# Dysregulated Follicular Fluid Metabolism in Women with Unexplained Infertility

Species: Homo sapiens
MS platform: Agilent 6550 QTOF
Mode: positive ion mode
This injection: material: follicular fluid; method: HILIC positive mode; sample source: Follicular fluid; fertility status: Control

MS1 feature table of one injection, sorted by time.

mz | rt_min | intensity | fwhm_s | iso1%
174.1224 | 0.27 | 1.3e3 | 41 | -
309.1804 | 0.33 | 1.4e3 | 31 | -
453.3953 | 0.41 | 1.1e3 | 22 | -
138.0995 | 0.48 | 1.4e3 | 32 | -
201.1450 | 0.48 | 1.2e3 | 41 | -
659.5069 | 0.48 | 1.2e3 | 31 | -
300.1996 | 0.56 | 1.4e3 | 27 | -
154.0949 | 0.63 | 1.5e3 | 35 | -
139.0850 | 0.71 | 1.7e3 | 41 | -
431.1912 | 0.71 | 1.6e3 | 35 | -
231.1218 | 0.71 | 1.6e3 | 26 | -
240.1787 | 0.78 | 1.2e3 | 23 | -
575.4973 | 0.99 | 1.1e4 | 25 | -
628.4946 | 1.03 | 1.2e4 | 10 | -
424.3588 | 1.03 | 1.1e4 | 13 | -
672.5198 | 1.03 | 9.8e3 | 13 | -
310.3074 | 1.03 | 9.6e3 | 21 | -
746.5548 | 1.03 | 9.2e3 | 25 | -
284.2912 | 1.03 | 9.0e3 | 15 | -
452.3892 | 1.03 | 8.3e3 | 10 | -
270.2760 | 1.03 | 7.3e3 | 13 | -
363.3070 | 1.03 | 6.4e3 | 22 | -
151.0947 | 1.08 | 1.1e4 | 35 | -
384.7682 | 1.13 | 1.2e4 | 12 | -
635.2896 | 1.13 | 9.9e3 | 15 | -
244.2607 | 1.13 | 9.4e3 | 12 | -
446.2908 | 1.13 | 9.4e3 | 12 | -
107.0843 | 1.13 | 7.4e3 | 15 | -
219.1827 | 1.13 | 7.1e3 | 12 | -
374.3589 | 1.13 | 6.4e3 | 15 | -
300.2864 | 1.13 | 6.1e3 | 27 | -
152.1014 | 1.13 | 6.0e3 | 18 | -
158.1154 | 1.13 | 5.8e3 | 18 | -
233.1635 | 1.13 | 5.4e3 | 25 | -
228.1927 | 1.13 | 5.3e3 | 29 | -
371.2247 | 1.17 | 9.7e3 | 15 | -
170.1237 | 1.17 | 7.9e3 | 15 | -
433.2770 | 1.17 | 7.5e3 | 15 | -
338.1480 | 1.17 | 6.4e3 | 12 | -
596.2631 | 1.17 | 5.6e3 | 12 | -
223.1511 | 1.17 | 5.0e3 | 15 | -
284.2034 | 1.17 | 4.7e3 | 15 | -
297.1876 | 1.22 | 1.0e4 | 15 | -
838.5037 | 1.22 | 9.9e3 | 13 | -
209.1363 | 1.28 | 1.1e4 | 19 | -
156.1009 | 1.28 | 9.7e3 | 19 | -
181.0239 | 1.28 | 7.8e3 | 13 | -
824.7606 | 1.28 | 6.9e3 | 14 | -
855.7312 | 1.28 | 5.7e3 | 14 | -
270.1890 | 1.28 | 4.2e3 | 16 | -
447.2522 | 1.28 | 3.4e3 | 15 | -
300.1984 | 1.34 | 9.7e3 | 23 | -
163.1212 | 1.34 | 8.4e3 | 17 | -
305.1535 | 1.34 | 8.2e3 | 23 | -
187.0914 | 1.34 | 7.8e3 | 17 | -
125.1055 | 1.34 | 7.0e3 | 20 | -
653.2637 | 1.34 | 6.8e3 | 17 | -
177.1101 | 1.34 | 6.2e3 | 16 | -
247.1641 | 1.34 | 6.1e3 | 32 | -
176.1258 | 1.34 | 5.6e3 | 20 | -
155.1160 | 1.34 | 4.5e3 | 14 | -
193.1316 | 1.34 | 3.9e3 | 54 | -
256.1727 | 1.34 | 3.2e3 | 14 | -
207.1087 | 1.39 | 8.2e3 | 14 | -
106.0849 | 1.39 | 8.1e3 | 24 | -
859.2523 | 1.39 | 5.2e3 | 28 | 43
144.1006 | 1.39 | 4.0e3 | 34 | -
167.1166 | 1.39 | 3.5e3 | 17 | -
152.0693 | 1.39 | 2.6e3 | 75 | -
168.1365 | 1.45 | 5.3e3 | 21 | -
110.0590 | 1.45 | 4.1e3 | 45 | -
233.0766 | 1.45 | 4.0e3 | 18 | -
451.3701 | 1.45 | 4.0e3 | 26 | -
173.1270 | 1.45 | 3.9e3 | 17 | -
221.1986 | 1.45 | 2.7e3 | 29 | -
257.0402 | 1.45 | 2.5e3 | 56 | -
473.3398 | 1.45 | 2.4e3 | 47 | -
362.2373 | 1.51 | 6.3e3 | 28 | -
160.1094 | 1.51 | 6.2e3 | 54 | -
142.1210 | 1.51 | 6.0e3 | 44 | -
136.0378 | 1.51 | 5.1e3 | 15 | -
146.1158 | 1.51 | 4.6e3 | 25 | -
143.0623 | 1.51 | 3.8e3 | 31 | -
560.5150 | 1.51 | 3.5e3 | 41 | -
437.3573 | 1.51 | 3.4e3 | 31 | -
189.1007 | 1.51 | 3.3e3 | 25 | -
452.3879 | 1.51 | 3.2e3 | 41 | -
186.2194 | 1.51 | 3.0e3 | 187 | -
465.3855 | 1.51 | 3.0e3 | 31 | -
463.3711 | 1.51 | 2.3e3 | 23 | -
279.2270 | 1.51 | 2.3e3 | 27 | -
260.2340 | 1.51 | 1.8e3 | 43 | -
290.2659 | 1.57 | 1.1e4 | 38 | -
172.0384 | 1.57 | 6.9e3 | 19 | -
160.0949 | 1.57 | 6.3e3 | 15 | -
221.1671 | 1.57 | 5.7e3 | 33 | -
221.0193 | 1.57 | 5.5e3 | 59 | -
317.1612 | 1.57 | 5.2e3 | 25 | -
424.3578 | 1.57 | 3.8e3 | 41 | -
180.0800 | 1.57 | 3.7e3 | 41 | -
391.2804 | 1.57 | 3.6e3 | 37 | -
429.3142 | 1.57 | 3.5e3 | 53 | -
174.1831 | 1.57 | 3.4e3 | 15 | -
903.2899 | 1.57 | 3.0e3 | 38 | -
444.2449 | 1.57 | 2.9e3 | 19 | -
200.1408 | 1.57 | 2.7e3 | 68 | -
419.3110 | 1.57 | 2.6e3 | 31 | -
439.3781 | 1.57 | 2.6e3 | 35 | -
128.1064 | 1.57 | 2.5e3 | 29 | -
156.1098 | 1.57 | 2.2e3 | 36 | -
537.3886 | 1.57 | 2.2e3 | 27 | -
408.3634 | 1.57 | 2.0e3 | 31 | -
159.0457 | 1.63 | 7.5e3 | 88 | -
587.5425 | 1.63 | 6.8e3 | 45 | 40
123.1153 | 1.63 | 6.4e3 | 31 | -
177.1362 | 1.63 | 4.9e3 | 54 | -
123.0902 | 1.63 | 4.7e3 | 37 | -
130.0849 | 1.63 | 4.6e3 | 26 | -
184.1676 | 1.63 | 3.6e3 | 37 | -
183.1111 | 1.63 | 3.4e3 | 23 | -
439.3254 | 1.63 | 3.0e3 | 15 | -
302.1937 | 1.63 | 2.9e3 | 39 | -
152.1065 | 1.63 | 2.6e3 | 35 | -
149.0230 | 1.63 | 2.6e3 | 34 | -
223.1036 | 1.63 | 2.5e3 | 15 | -
170.0621 | 1.63 | 2.4e3 | 19 | -
191.0721 | 1.63 | 2.3e3 | 35 | -
309.0950 | 1.63 | 1.9e3 | 73 | -
224.1283 | 1.63 | 1.9e3 | 36 | -
433.2075 | 1.63 | 1.5e3 | 27 | -
262.0691 | 1.70 | 1.1e4 | 79 | -
116.0694 | 1.70 | 5.8e3 | 23 | -
179.0830 | 1.70 | 5.4e3 | 27 | -
276.0876 | 1.70 | 4.1e3 | 68 | -
423.2229 | 1.70 | 4.0e3 | 53 | -
144.0642 | 1.70 | 4.0e3 | 20 | -
283.1291 | 1.70 | 3.9e3 | 88 | -
455.1141 | 1.70 | 3.7e3 | 31 | -
178.0769 | 1.70 | 3.6e3 | 16 | -
685.4288 | 1.70 | 3.2e3 | 37 | -
345.1541 | 1.70 | 3.1e3 | 27 | -
227.1206 | 1.70 | 2.8e3 | 32 | -
413.2634 | 1.70 | 2.8e3 | 48 | -
115.1222 | 1.70 | 2.8e3 | 82 | -
317.1113 | 1.70 | 2.7e3 | 96 | -
245.0956 | 1.70 | 2.6e3 | 19 | -
177.0565 | 1.70 | 2.5e3 | 61 | -
792.5812 | 1.70 | 2.5e3 | 15 | -
202.1049 | 1.70 | 2.4e3 | 66 | -
366.1720 | 1.70 | 2.4e3 | 19 | -
113.1061 | 1.70 | 2.4e3 | 31 | -
423.1688 | 1.70 | 2.3e3 | 34 | -
228.1820 | 1.70 | 2.1e3 | 32 | -
146.0593 | 1.70 | 2.0e3 | 15 | -
774.5915 | 1.70 | 2.0e3 | 27 | -
837.6105 | 1.70 | 2.0e3 | 15 | -
437.2362 | 1.70 | 1.9e3 | 42 | -
134.0700 | 1.76 | 9.9e3 | 57 | -
333.1056 | 1.76 | 9.3e3 | 92 | -
559.5116 | 1.76 | 8.9e3 | 45 | -
126.1263 | 1.76 | 8.2e3 | 51 | -
201.1006 | 1.76 | 8.0e3 | 45 | -
204.0665 | 1.76 | 7.7e3 | 95 | -
129.1010 | 1.76 | 5.9e3 | 46 | -
251.0319 | 1.76 | 5.4e3 | 55 | -
593.5918 | 1.76 | 4.6e3 | 45 | 48
255.0999 | 1.76 | 4.1e3 | 23 | -
143.1164 | 1.76 | 3.8e3 | 50 | -
218.0833 | 1.76 | 3.6e3 | 35 | -
563.2484 | 1.76 | 3.4e3 | 27 | -
371.3230 | 1.76 | 3.3e3 | 36 | -
356.2767 | 1.76 | 3.3e3 | 16 | -
368.1808 | 1.76 | 3.2e3 | 56 | -
289.1217 | 1.76 | 3.1e3 | 40 | -
811.6583 | 1.76 | 3.0e3 | 53 | -
346.1406 | 1.76 | 3.0e3 | 86 | -
421.2112 | 1.76 | 2.8e3 | 27 | -
127.0847 | 1.76 | 2.8e3 | 35 | -
135.0090 | 1.76 | 2.6e3 | 74 | -
394.3462 | 1.76 | 2.6e3 | 46 | -
171.1114 | 1.76 | 2.6e3 | 35 | -
311.1604 | 1.76 | 2.4e3 | 36 | -
380.3334 | 1.76 | 2.3e3 | 39 | -
145.0948 | 1.76 | 2.2e3 | 15 | -
404.1444 | 1.76 | 2.1e3 | 86 | -
339.1924 | 1.76 | 2.1e3 | 19 | -
362.1705 | 1.76 | 2.0e3 | 28 | -
240.1236 | 1.76 | 2.0e3 | 28 | -
332.1597 | 1.76 | 2.0e3 | 36 | -
251.0738 | 1.76 | 2.0e3 | 58 | -
339.3671 | 1.76 | 2.0e3 | 32 | -
425.2034 | 1.76 | 2.0e3 | 73 | -
348.1539 | 1.76 | 1.7e3 | 66 | -
291.1349 | 1.76 | 1.6e3 | 27 | -
407.1925 | 1.76 | 1.6e3 | 32 | -
146.0797 | 1.83 | 1.1e4 | 19 | -
279.1345 | 1.83 | 9.8e3 | 53 | -
114.1265 | 1.83 | 7.2e3 | 27 | -
263.1028 | 1.83 | 7.1e3 | 50 | -
195.1466 | 1.83 | 6.4e3 | 35 | -
